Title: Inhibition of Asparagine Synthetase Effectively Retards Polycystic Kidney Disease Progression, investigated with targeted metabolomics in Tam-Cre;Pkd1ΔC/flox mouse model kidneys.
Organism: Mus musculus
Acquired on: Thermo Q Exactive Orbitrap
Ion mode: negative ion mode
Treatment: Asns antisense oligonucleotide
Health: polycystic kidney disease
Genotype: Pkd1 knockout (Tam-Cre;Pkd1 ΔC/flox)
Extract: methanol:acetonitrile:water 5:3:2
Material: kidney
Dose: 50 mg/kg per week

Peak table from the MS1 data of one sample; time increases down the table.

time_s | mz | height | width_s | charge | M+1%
174 | 83.025 | 5.4e5 | 1 | - | -
174 | 97.328 | 1.5e5 | 4 | - | -
174 | 112.988 | 1.5e5 | 2 | - | -
174 | 392.317 | 1.4e5 | 7 | - | -
174 | 365.343 | 1.2e5 | 5 | - | -
174 | 501.221 | 1.1e5 | 3 | - | -
174 | 589.336 | 7.1e4 | 3 | - | -
174 | 307.195 | 6.6e4 | 4 | - | -
174 | 745.503 | 5.6e5 | 6 | 1 | 53
174 | 268.236 | 1.9e5 | 5 | - | -
174 | 389.331 | 1.6e5 | 12 | - | -
174 | 598.532 | 1.1e5 | 4 | - | -
174 | 389.282 | 9.8e4 | 3 | - | -
174 | 466.310 | 8.3e4 | 3 | - | -
174 | 612.386 | 8.0e4 | 9 | - | -
174 | 378.301 | 6.5e4 | 8 | - | -
175 | 771.518 | 1.8e5 | 5 | - | -
175 | 381.337 | 1.3e5 | 2 | - | -
175 | 136.863 | 1.2e5 | 9 | - | -
175 | 83.025 | 5.6e5 | 1 | - | -
175 | 535.402 | 2.2e5 | 5 | - | -
175 | 854.591 | 1.2e5 | 16 | - | -
175 | 174.934 | 7.2e4 | 4 | - | -
175 | 878.591 | 1.2e5 | 13 | - | -
175 | 171.066 | 7.3e4 | 5 | - | -
175 | 512.720 | 6.8e4 | 3 | - | -
176 | 487.268 | 9.2e4 | 1 | - | -
176 | 131.035 | 1.0e5 | 12 | - | -
176 | 227.093 | 7.9e4 | 4 | - | -
176 | 194.049 | 7.3e4 | 6 | - | -
176 | 389.275 | 6.6e4 | 4 | - | -
176 | 597.529 | 2.3e5 | 4 | - | -
176 | 97.066 | 1.1e5 | 3 | - | -
176 | 512.290 | 8.3e4 | 4 | - | -
176 | 103.040 | 8.1e4 | 10 | - | -
176 | 641.591 | 7.9e4 | 3 | - | -
177 | 99.926 | 7.4e5 | 5 | - | -
177 | 389.296 | 2.4e5 | 8 | - | -
177 | 399.097 | 2.2e5 | 2 | - | -
177 | 375.277 | 1.7e5 | 2 | - | -
